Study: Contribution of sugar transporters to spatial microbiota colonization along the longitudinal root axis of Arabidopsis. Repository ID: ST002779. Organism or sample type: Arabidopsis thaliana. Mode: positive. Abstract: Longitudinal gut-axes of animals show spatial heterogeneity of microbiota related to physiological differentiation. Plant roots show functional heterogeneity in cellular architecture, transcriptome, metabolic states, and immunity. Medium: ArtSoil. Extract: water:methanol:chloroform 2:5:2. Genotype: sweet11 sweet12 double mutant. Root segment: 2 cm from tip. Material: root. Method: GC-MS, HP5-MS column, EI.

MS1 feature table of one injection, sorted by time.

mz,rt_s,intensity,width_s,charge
169.0,1298,1.8e3,2,-
233.0,1298,1.6e3,2,-
320.1,1298,1.5e3,2,-
295.0,1310,1.6e3,2,-
299.0,1315,3.0e3,6,1
201.0,1315,1.3e3,2,-
357.0,1316,1.6e3,5,-
245.0,1316,1.6e3,2,-
309.1,1317,2.4e3,2,-
157.0,1317,2.0e3,2,-
232.0,1317,2.0e3,2,-
169.0,1317,6.1e3,2,1
271.1,1317,5.6e3,2,1
243.1,1317,5.5e3,2,-
450.2,1317,3.4e3,2,1
219.1,1317,2.5e3,2,-
231.0,1317,1.9e3,2,-
244.1,1317,1.7e3,2,-
235.0,1317,1.4e3,2,-
229.1,1317,1.9e3,2,-
293.1,1317,1.4e3,2,-
294.0,1317,1.3e3,1,-
89.0,1317,1.7e3,8,-
86.9,1319,1.7e3,5,-
117.0,1319,4.0e3,4,-
161.0,1319,2.0e3,5,-
116.0,1319,1.8e3,4,-
100.9,1319,1.3e3,7,-
133.9,1319,1.9e3,51,-
333.0,1319,1.6e3,3,-
345.0,1319,1.4e3,2,-
271.1,1319,3.1e3,2,-
317.0,1319,1.6e3,2,-
129.0,1320,1.1e4,2,1
218.1,1320,8.7e3,2,-
103.0,1320,7.9e3,2,-
305.1,1320,7.1e3,2,-
318.1,1320,6.5e3,2,-
219.1,1320,4.6e3,2,1
343.1,1320,4.1e3,3,-
